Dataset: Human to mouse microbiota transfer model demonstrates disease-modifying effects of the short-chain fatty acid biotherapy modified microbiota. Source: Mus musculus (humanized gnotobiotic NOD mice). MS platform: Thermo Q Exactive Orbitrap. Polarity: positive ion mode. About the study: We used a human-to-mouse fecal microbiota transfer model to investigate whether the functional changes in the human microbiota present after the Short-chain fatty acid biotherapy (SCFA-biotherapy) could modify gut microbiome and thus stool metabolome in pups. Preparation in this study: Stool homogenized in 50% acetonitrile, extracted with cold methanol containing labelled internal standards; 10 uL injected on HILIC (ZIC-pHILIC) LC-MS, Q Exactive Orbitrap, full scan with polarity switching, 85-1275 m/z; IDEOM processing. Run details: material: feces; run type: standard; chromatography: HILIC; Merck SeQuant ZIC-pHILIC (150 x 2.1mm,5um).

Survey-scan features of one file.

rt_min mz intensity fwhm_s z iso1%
18.54 270.0832 7.7e4 27 - -
18.56 304.8604 4.0e5 125 - -
18.56 100.1120 2.5e5 28 - -
18.56 180.1033 8.7e4 145 - -
18.59 212.1288 2.0e5 11 - -
18.59 446.7910 8.5e4 9 - -
18.59 679.5725 7.4e4 61 - -
18.60 339.8701 1.6e5 83 - -
18.60 682.5197 7.6e4 9 - -
18.62 340.1914 1.9e5 21 2 36
18.62 212.0621 1.3e5 15 - -
18.62 227.1390 8.8e4 14 - -
18.62 256.1547 8.7e4 148 - -
18.62 240.1430 8.7e4 63 - -
18.62 238.1807 8.3e4 98 - -
18.62 130.1342 7.4e4 47 - -
18.64 212.1230 1.2e5 17 - -
18.64 512.7662 9.6e4 16 - -
18.64 462.8506 8.8e4 40 - -
18.65 217.9413 1.8e5 44 - -
18.65 224.9796 1.5e5 46 - -
18.65 300.8349 1.1e5 33 - -
18.65 322.8261 9.4e4 38 - -
18.65 144.9341 7.6e4 33 - -
18.67 212.0683 1.4e5 8 - -
18.67 340.0950 8.2e4 24 - -
18.67 482.7591 7.7e4 27 - -
18.68 540.7362 1.4e5 27 - -
18.68 199.1699 9.5e4 32 - -
18.68 264.8833 8.8e4 28 - -
18.70 376.8207 1.1e5 26 - -
18.70 212.1648 9.2e4 61 - -
18.70 491.8157 8.2e4 16 - -
18.72 212.1763 9.6e4 41 - -
18.72 524.7677 9.3e4 14 - -
18.73 496.7706 8.6e4 13 - -
18.73 356.8015 7.4e4 39 - -
18.73 111.0395 7.3e4 27 - -
18.75 404.8194 1.5e5 26 - -
18.75 518.7537 1.3e5 17 - -
18.75 240.9064 1.1e5 28 - -
18.75 325.8840 9.6e4 32 - -
18.75 377.8814 8.7e4 22 - -
18.75 660.6828 7.7e4 24 - -
18.75 296.8634 7.5e4 32 - -
18.76 284.8701 4.1e5 42 - -
18.76 292.9423 2.0e5 23 - -
18.76 442.7681 1.8e5 30 - -
18.76 212.0789 1.7e5 15 - -
18.76 398.8035 1.6e5 27 - -
18.76 252.9778 1.1e5 14 - -
18.76 371.8651 1.1e5 19 - -
18.76 417.8477 1.0e5 22 - -
18.76 221.0084 7.7e4 27 - -
18.78 257.9329 2.1e5 23 - -
18.78 158.9039 9.3e4 20 - -
18.78 394.8304 8.2e4 12 - -
18.80 199.9308 3.2e5 47 - -
18.80 382.8386 2.8e5 20 - -
18.80 341.8616 2.2e5 35 - -
18.80 202.9978 1.8e5 31 - -
18.80 183.9657 1.3e5 12 - -
18.80 346.8445 1.1e5 49 - -
18.80 562.7158 1.1e5 27 - -
18.80 195.9595 1.1e5 37 - -
18.80 133.0281 1.0e5 21 - -
18.80 310.2013 8.0e4 42 - -
18.81 297.8983 2.7e5 28 - -
18.81 236.9860 2.3e5 33 - -
18.81 235.9514 8.8e4 31 - -
18.83 260.0017 3.7e5 32 - -
18.83 420.7834 2.0e5 28 - -
18.83 88.0757 1.7e5 99 - -
18.83 359.7355 1.0e5 10 - -
18.83 375.8370 9.5e4 32 - -
18.83 246.1341 8.7e4 65 - -
18.83 186.1606 7.9e4 55 - -
18.84 180.8950 2.3e5 52 - -
18.84 278.8631 1.6e5 20 - -
18.84 380.8199 1.2e5 39 - -
18.84 426.8005 1.1e5 35 - -
18.84 374.8028 1.1e5 39 - -
18.84 182.0819 8.5e4 93 - -
18.84 440.7756 7.8e4 19 - -
18.86 340.8279 3.2e5 41 - -
18.86 306.8519 2.7e5 39 - -
18.86 158.9129 1.4e5 32 - -
18.86 584.7007 1.0e5 20 - -
18.86 244.0242 8.2e4 26 - -
18.86 524.7618 8.1e4 7 - -
18.87 240.9571 3.6e5 49 - -
18.87 239.9229 3.3e5 67 - -
18.87 340.2263 3.2e5 84 - -
18.87 253.1799 7.5e4 45 - -
18.89 319.8800 2.7e5 30 - -
18.89 177.9487 1.9e5 29 - -
18.89 299.7131 9.5e4 27 - -
18.89 107.0493 8.0e4 46 - -
18.91 198.8967 3.7e5 86 - -
18.91 318.8451 1.2e5 52 - -
18.91 526.7482 8.6e4 17 - -
18.91 338.9249 7.9e4 22 - -
18.91 365.2070 7.7e4 16 - -
18.92 226.1805 9.2e4 156 - -
18.92 216.9072 7.7e4 80 - -
18.94 212.1232 1.5e5 30 - -
18.94 227.1525 1.2e5 47 - -
18.94 264.8683 1.1e5 69 - -
18.94 512.7656 8.9e4 33 - -
18.94 393.3128 8.1e4 24 - -
18.95 453.2782 1.5e5 23 - -
18.95 223.9455 1.5e5 49 - -
18.95 470.7810 1.1e5 104 - -
18.95 227.2137 9.3e4 19 - -
18.95 172.1701 8.6e4 65 - -
18.95 302.8996 7.8e4 14 - -
18.97 472.3782 1.4e5 19 - -
18.97 262.1444 9.9e4 62 - -
18.97 132.0659 8.2e4 43 - -
18.99 212.1346 1.6e5 10 - -
18.99 548.7343 1.2e5 31 - -
18.99 227.1387 1.2e5 12 - -
19.00 212.1295 2.6e5 15 - -
19.00 320.8346 1.2e5 52 - -
19.02 254.8628 1.1e5 70 - -
19.02 340.7055 8.7e4 18 - -
19.03 220.8875 1.6e5 36 - -
19.03 222.9115 1.5e5 84 - -
19.03 227.1994 1.3e5 116 - -
19.03 310.2014 7.6e4 46 - -
19.07 340.2942 2.7e5 10 - -
19.07 85.0640 1.6e5 226 - -
19.07 448.7847 8.9e4 37 - -
19.07 365.2071 8.0e4 22 - -
19.07 228.2323 7.8e4 10 - -
19.07 197.1292 7.6e4 37 - -
19.11 310.8775 1.6e5 48 - -
19.11 224.1860 8.0e4 86 - -
19.15 344.8533 1.5e5 81 - -
19.15 187.1448 8.6e4 72 - -
19.15 362.2416 7.8e4 19 - -
19.16 238.8890 4.1e5 94 - -
19.16 462.8512 7.9e4 30 - -
19.21 340.1918 2.6e5 13 - -
19.21 212.0615 2.1e5 9 - -
19.21 340.2943 1.6e5 5 - -
19.21 212.1358 1.2e5 9 - -
19.21 286.8600 1.1e5 38 - -
19.24 498.3422 8.7e4 10 - -
19.24 249.1580 8.0e4 23 - -
19.24 576.7456 8.0e4 13 - -
19.26 100.0759 1.4e5 37 - -
19.26 453.3973 8.1e4 8 - -
19.26 158.1181 7.6e4 34 - -
19.28 288.8833 1.1e5 66 - -
19.29 251.1646 7.8e4 6 - -
19.31 212.1122 1.8e5 19 - -
19.31 454.8487 8.3e4 9 - -
19.32 256.8873 7.4e4 33 - -
19.34 256.1547 8.8e4 106 - -
19.37 285.7430 2.2e5 18 - -
19.37 405.1993 1.0e5 65 - -
19.37 613.4166 9.4e4 31 - -
19.37 340.0946 8.2e4 19 - -
19.37 340.7050 7.8e4 9 - -
19.39 370.8323 1.2e5 27 - -
19.39 299.7132 1.0e5 6 - -
19.40 294.2071 1.5e5 46 - -
19.42 244.1912 9.4e4 211 - -
19.42 454.8493 8.0e4 11 - -
19.45 234.9182 2.8e5 108 - -
19.45 174.1130 9.9e4 208 - -
19.45 453.2920 9.1e4 13 - -
19.47 227.2134 8.5e4 7 - -
19.47 340.9038 8.1e4 98 - -
19.48 193.0957 8.5e4 57 - -
19.48 182.1543 8.4e4 79 - -
19.48 332.2585 7.9e4 17 - -
19.48 130.1342 7.8e4 39 - -
19.48 111.0555 7.5e4 67 - -
19.48 216.1600 7.3e4 104 - -
19.50 343.3073 2.5e5 16 - -
19.50 453.4102 1.6e5 214 - -
19.50 229.1817 1.5e5 97 - -
19.50 213.1783 1.4e5 40 - -
19.50 452.3591 1.3e5 96 - -
19.50 348.2575 1.1e5 19 - -
19.50 702.4966 9.7e4 35 - -
19.50 332.1639 8.8e4 44 - -
19.50 166.1079 8.3e4 159 - -
19.50 365.2069 7.4e4 10 - -
19.52 208.1339 1.4e5 45 - -
19.52 340.8051 1.4e5 10 - -
19.52 228.1233 8.3e4 78 - -
19.52 682.5207 7.9e4 24 - -
19.52 139.0125 7.7e4 38 - -
19.53 426.8002 7.7e4 5 - -
19.55 340.1798 2.2e5 19 - -
19.55 352.2535 1.8e5 12 - -
19.55 199.1286 9.9e4 11 - -
